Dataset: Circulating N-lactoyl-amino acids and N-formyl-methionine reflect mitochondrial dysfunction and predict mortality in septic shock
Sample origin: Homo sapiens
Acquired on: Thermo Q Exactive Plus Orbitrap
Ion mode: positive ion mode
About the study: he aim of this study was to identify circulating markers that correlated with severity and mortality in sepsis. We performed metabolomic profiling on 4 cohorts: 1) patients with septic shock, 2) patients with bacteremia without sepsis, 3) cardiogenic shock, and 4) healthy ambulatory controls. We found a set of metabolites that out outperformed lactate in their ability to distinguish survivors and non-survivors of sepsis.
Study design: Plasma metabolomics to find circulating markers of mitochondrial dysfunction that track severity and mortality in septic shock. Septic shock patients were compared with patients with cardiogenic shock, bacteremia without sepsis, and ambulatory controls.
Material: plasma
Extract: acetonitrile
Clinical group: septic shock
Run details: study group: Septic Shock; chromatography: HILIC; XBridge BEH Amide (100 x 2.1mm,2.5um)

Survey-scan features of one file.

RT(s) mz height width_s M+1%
330 84.911 3.1e5 15 -
330 854.814 2.2e5 5 -
330 234.937 1.6e5 14 -
330 403.931 1.6e5 6 -
330 235.036 1.3e5 10 -
330 896.745 1.3e5 5 -
332 687.889 1.1e6 5 -
332 589.911 1.1e6 6 -
332 404.866 1.1e6 6 -
332 491.935 9.7e5 6 -
332 401.856 9.1e5 6 -
332 221.933 9.1e5 6 -
332 464.906 8.6e5 6 -
332 660.863 8.5e5 6 -
332 395.955 7.4e5 5 -
332 297.979 7.3e5 3 -
332 690.898 6.8e5 5 -
332 684.878 6.2e5 6 -
332 592.921 6.2e5 3 -
332 689.888 6.1e5 5 -
332 586.901 5.8e5 3 -
332 77.927 5.6e5 13 -
332 488.925 5.5e5 3 -
332 306.889 5.3e5 5 -
332 324.918 4.9e5 5 -
332 502.843 4.8e5 6 -
332 366.912 4.8e5 5 -
332 303.879 4.2e5 6 -
332 136.994 4.2e5 13 -
332 398.965 4.2e5 3 -
332 136.886 3.8e5 12 -
332 756.839 3.7e5 5 -
332 321.908 3.5e5 5 -
332 172.973 3.3e5 5 -
332 796.773 3.0e5 5 -
332 403.853 3.0e5 6 -
332 406.864 3.0e5 5 -
332 518.875 2.5e5 6 -
332 755.829 2.5e5 5 -
332 559.853 2.5e5 6 -
332 279.111 2.4e5 14 -
332 79.990 2.4e5 15 -
332 600.819 2.4e5 6 -
332 365.916 2.4e5 6 -
332 223.931 2.4e5 6 -
332 169.963 2.0e5 5 -
332 597.809 2.0e5 8 -
332 504.841 2.0e5 5 -
332 461.877 1.8e5 5 -
332 417.887 1.8e5 5 -
332 501.831 1.8e5 5 -
332 793.762 1.7e5 5 -
332 359.845 1.7e5 6 -
332 348.957 1.7e5 6 -
332 697.783 1.5e5 7 -
332 403.835 1.2e5 6 -
333 224.943 1.1e6 6 -
333 499.833 5.0e5 6 -
333 363.901 3.9e5 5 -
333 136.952 2.8e5 10 -
333 420.897 2.6e5 5 -
333 406.845 2.4e5 5 -
333 345.947 1.8e5 6 -
333 216.063 1.7e5 5 -
333 178.865 1.3e5 13 -
333 286.957 1.0e5 16 -
334 305.966 1.2e6 5 -
334 343.981 9.3e5 5 -
334 152.022 8.6e5 5 -
334 308.984 7.3e5 5 -
334 213.006 6.8e5 5 -
334 175.050 5.9e5 5 -
334 155.041 4.7e5 5 -
334 338.002 3.7e5 5 -
334 176.882 3.3e5 14 -
334 248.002 2.6e5 5 -
334 136.951 2.0e5 14 -
335 241.095 6.9e5 5 -
335 227.949 1.9e5 5 -
335 96.934 9.0e4 14 -
336 203.139 3.7e5 8 -
336 474.765 2.3e5 8 -
336 179.877 1.8e5 16 -
336 414.762 1.4e5 15 -
336 634.741 1.1e5 5 -
337 396.022 8.8e5 3 -
337 405.079 6.0e5 5 -
337 412.764 2.9e5 9 -
337 210.122 2.1e5 7 -
339 208.119 9.3e5 5 -
339 314.787 8.4e5 9 -
339 232.842 8.3e5 9 -
339 151.144 7.9e5 3 -
339 276.832 7.3e5 17 -
339 178.951 7.3e5 6 -
339 118.061 6.7e5 6 -
339 376.788 5.8e5 8 -
339 175.108 5.5e5 6 -
339 293.954 4.5e5 5 -
339 201.066 3.2e5 6 -
339 316.786 3.2e5 7 -
339 414.744 2.8e5 6 -
339 476.744 2.7e5 6 -
339 234.840 2.6e5 14 -
339 278.830 2.5e5 7 -
339 213.063 2.2e5 6 -
339 251.020 2.2e5 5 -
339 370.754 1.8e5 6 -
339 378.786 1.8e5 12 -
339 338.832 1.7e5 10 -
339 576.700 1.3e5 5 -
339 638.700 1.3e5 6 -
339 152.037 1.1e5 7 -
339 201.044 1.1e5 10 -
339 144.066 8.1e4 7 -
340 237.181 1.1e6 5 -
340 172.166 8.2e5 5 -
340 233.933 7.8e5 5 -
340 246.237 5.6e5 5 -
340 103.039 5.3e5 5 -
340 197.975 5.2e5 5 -
340 111.148 3.2e5 5 -
340 84.044 2.3e5 5 -
340 100.076 1.0e5 7 -
340 99.055 8.7e4 7 -
340 100.112 8.6e4 6 -
340 130.109 7.6e4 6 -
341 160.134 8.3e5 5 -
341 355.012 4.3e5 5 -
341 85.028 2.7e5 4 -
341 176.128 2.2e5 6 -
341 124.087 1.6e5 9 -
342 229.155 1.0e6 7 -
342 83.060 9.6e5 5 -
342 144.102 7.9e5 5 -
342 118.086 3.9e5 6 -
342 241.155 2.3e5 6 -
343 98.058 1.2e6 8 -
343 122.964 1.1e6 5 -
343 84.081 9.1e5 7 -
343 291.128 7.3e5 7 -
343 182.058 6.2e5 8 -
343 274.910 5.4e5 6 -
343 192.074 3.7e5 16 -
344 76.039 7.0e5 6 -
344 257.143 6.8e5 6 -
344 718.948 5.9e5 8 -
344 301.035 5.5e5 7 -
344 800.951 5.2e5 8 -
344 410.038 3.4e5 8 -
344 492.042 2.7e5 7 -
346 389.973 1.2e6 6 -
346 244.006 1.2e6 6 -
346 696.031 1.0e6 5 -
346 553.980 9.9e5 6 -
346 694.025 9.7e5 5 -
346 694.987 9.4e5 7 -
346 430.104 8.5e5 8 -
346 555.986 8.4e5 5 -
346 473.984 8.2e5 5 -
346 78.046 8.2e5 6 -
346 471.977 8.1e5 6 -
346 635.983 7.8e5 5 -
346 391.980 7.7e5 6 -
346 637.989 7.4e5 6 -
346 576.499 7.1e5 7 -
346 534.975 6.3e5 7 -
346 575.495 5.8e5 6 -
346 186.983 5.7e5 14 -
346 587.476 5.7e5 5 -
346 547.478 5.5e5 6 -
346 776.027 5.4e5 6 -
346 858.994 5.3e5 6 -
346 299.984 5.1e5 5 -
346 628.958 5.0e5 8 -
346 450.977 5.0e5 9 -
346 298.025 4.6e5 6 -
346 799.988 4.6e5 6 -
346 288.079 3.7e5 5 -
346 121.007 3.6e5 7 -
346 147.003 2.9e5 8 -
346 722.943 2.8e5 8 -
346 599.938 2.6e5 7 -
347 75.444 8.4e5 5 -
347 778.034 7.4e5 5 -
347 535.497 6.7e5 5 -
347 546.955 6.0e5 8 -
347 776.990 6.0e5 7 -
347 500.992 5.7e5 15 -
347 587.957 5.3e5 6 -
347 534.494 4.4e5 5 -
347 739.983 4.1e5 7 -
347 763.944 2.9e5 7 -
347 576.478 2.8e5 8 -
347 452.086 1.9e5 6 -
348 575.977 1.0e6 9 -
348 228.022 9.1e5 31 -
348 418.989 8.8e5 18 -
348 269.146 6.9e5 14 -
348 90.977 6.6e5 33 -
348 269.022 6.5e5 18 -
348 616.978 4.9e5 7 -
348 704.981 4.4e5 6 -
348 187.081 4.3e5 32 -
348 657.979 4.1e5 8 -
348 698.981 4.0e5 8 -
348 582.995 3.9e5 16 -
348 135.003 3.5e5 32 -
348 244.954 3.0e5 31 -
348 937.505 2.9e5 6 -
348 640.939 2.4e5 7 -
348 391.997 2.2e5 8 -
348 747.002 2.1e5 6 -
348 185.609 1.7e5 7 -
349 720.017 1.2e6 8 51
349 907.983 1.1e6 8 63
349 350.984 1.0e6 9 -
349 773.500 1.0e6 7 -
349 855.000 1.0e6 8 58
349 802.020 8.2e5 8 64
349 128.950 8.0e5 15 -
349 172.980 7.8e5 32 -
349 937.004 7.3e5 9 -
349 884.022 6.2e5 8 -
349 251.983 6.0e5 9 -
349 879.463 5.5e5 7 -
349 78.107 4.9e5 7 -
349 949.484 4.8e5 6 -
349 710.961 4.7e5 9 -
349 792.965 4.4e5 8 -
349 920.464 4.2e5 6 -
349 87.218 3.4e5 5 -
349 786.986 3.3e5 8 -
349 128.947 3.3e5 17 -
349 891.945 3.0e5 8 -
349 271.420 3.0e5 9 -
349 517.934 2.9e5 7 -
349 354.009 2.9e5 32 -
349 505.955 2.5e5 8 -
349 105.581 2.2e5 10 -
349 276.157 2.2e5 7 -
349 108.249 2.2e5 29 -
350 498.469 1.2e6 8 37
350 837.961 1.1e6 9 58
350 732.498 1.1e6 9 -
350 896.003 1.0e6 7 55
350 638.012 9.9e5 9 38
350 351.024 9.7e5 17 -
350 744.478 8.6e5 8 -
350 867.482 8.1e5 7 139
350 960.964 7.5e5 7 -
350 376.967 7.0e5 32 -
350 147.022 6.4e5 33 -
350 84.556 5.4e5 7 -
350 761.518 5.3e5 11 -
350 989.986 5.3e5 6 -
350 186.909 4.2e5 13 -
350 679.515 3.6e5 7 -
350 751.963 3.6e5 7 -
350 93.667 3.1e5 7 -
350 646.912 2.7e5 9 -
350 780.984 2.3e5 6 -
350 481.931 2.1e5 7 -
351 878.961 1.2e6 9 -
351 365.105 8.7e5 6 -
351 785.479 8.1e5 15 -
351 336.986 7.5e5 32 -
351 268.975 6.9e5 31 -
351 814.500 6.7e5 10 -
351 978.005 5.3e5 11 -
351 269.150 4.9e5 17 -
351 518.015 4.1e5 11 -
351 727.437 3.9e5 6 -
351 961.465 3.7e5 11 -
351 555.000 2.8e5 29 -
351 810.917 2.5e5 10 -
352 333.139 1.1e6 6 -
352 351.020 5.7e5 21 -
352 104.957 3.5e5 14 -
352 474.000 2.6e5 8 -
352 908.985 2.2e5 8 -
354 847.065 1.2e6 6 -
354 187.002 1.0e6 8 -
354 499.990 8.9e5 6 -
354 705.000 8.1e5 5 -
354 603.036 7.7e5 6 -
354 104.981 5.6e5 9 -
354 352.145 5.1e5 6 -
354 828.000 4.2e5 5 66
354 371.020 4.1e5 7 -
354 730.980 4.0e5 6 -
354 910.005 3.5e5 5 -
354 541.493 3.3e5 5 -
354 123.003 2.5e5 25 -
354 898.023 2.0e5 8 -
355 789.022 1.3e6 5 -
355 540.991 1.3e6 7 -
355 622.996 1.2e6 5 -
355 377.028 1.1e6 6 -
355 652.015 1.1e6 7 -
355 871.026 1.0e6 6 -
355 581.993 1.0e6 7 -
355 207.014 9.5e5 7 -
355 253.015 9.4e5 5 -
355 488.010 8.5e5 6 -
355 663.995 7.5e5 7 39
355 929.068 7.4e5 5 -
355 693.017 6.9e5 6 57
355 541.034 6.9e5 5 -
355 745.998 6.5e5 6 -
355 593.973 5.8e5 6 -
355 101.071 5.7e5 7 -
355 552.972 5.7e5 5 -
355 722.037 5.4e5 6 -
355 192.037 5.3e5 5 -
355 400.990 5.3e5 5 -
355 816.020 5.1e5 5 -
355 566.974 5.1e5 5 -
355 511.971 5.0e5 7 -
355 634.975 4.7e5 6 -
355 458.988 4.4e5 5 -
355 318.987 4.2e5 6 -
355 652.517 3.8e5 6 -
355 798.981 3.5e5 5 -
355 357.026 3.4e5 5 -
355 804.039 2.9e5 6 -
355 736.041 2.8e5 5 -
355 664.498 2.8e5 5 103
355 640.034 2.8e5 5 -
355 839.983 2.7e5 6 -
355 626.995 2.7e5 6 -
356 128.949 7.3e5 15 -
356 446.050 5.5e5 9 -
356 648.978 3.7e5 5 -
356 687.957 2.9e5 8 -
356 187.016 2.6e5 28 -
356 137.029 2.3e5 11 -
356 266.609 1.5e5 9 -
357 364.047 1.2e6 9 -
357 528.053 6.6e5 5 -
357 110.071 6.4e5 13 -
357 610.055 4.9e5 8 -
357 304.026 3.8e5 9 -
358 232.017 7.8e5 5 -
358 563.039 6.1e5 6 -
358 396.023 5.9e5 5 -
358 257.009 5.8e5 5 -
358 481.036 5.6e5 7 -
358 560.030 4.2e5 6 -
358 470.011 2.9e5 9 -
358 727.043 2.7e5 5 -
358 388.008 1.7e5 7 -
359 399.033 8.0e5 6 -
359 340.991 7.2e5 7 -
359 105.000 6.3e5 11 -
359 106.050 5.9e5 7 -
359 505.037 5.4e5 7 -
359 587.040 4.8e5 8 -
359 337.981 4.4e5 7 -
359 422.994 4.4e5 6 -
359 241.155 3.5e5 5 -
359 186.909 3.4e5 20 -
359 253.999 3.4e5 10 -
359 504.997 2.4e5 6 -
359 175.006 2.2e5 6 -
360 280.092 8.1e5 6 -
360 423.034 6.4e5 7 -
360 281.009 4.8e5 9 -
360 362.095 3.6e5 5 -
360 199.006 3.6e5 7 -
360 446.995 3.0e5 7 -
362 109.026 8.6e5 6 -
362 128.948 8.3e5 7 -
362 414.109 7.6e5 6 -
362 332.106 7.1e5 5 -
362 184.074 4.4e5 6 -
362 252.953 1.7e5 8 -
362 391.997 1.5e5 7 -
363 261.046 8.3e5 5 -
363 770.966 3.1e5 5 -
363 129.003 3.0e5 30 -
363 169.980 2.8e5 20 -
364 217.082 7.1e5 5 -
364 104.957 6.5e5 9 -
364 251.952 4.4e5 22 -
364 268.854 3.6e5 14 -
364 186.912 2.9e5 7 -
364 296.918 2.7e5 9 -
364 598.873 2.0e5 10 -
364 774.857 1.9e5 6 -
364 272.956 1.4e5 9 -
365 128.959 1.0e6 34 -
365 668.894 8.9e5 18 -
365 186.966 3.4e5 17 -
365 214.056 3.0e5 26 -
365 105.007 3.0e5 22 -
365 885.882 2.9e5 17 -
365 510.937 2.8e5 13 -
365 844.881 2.7e5 11 -
365 721.876 2.1e5 8 -
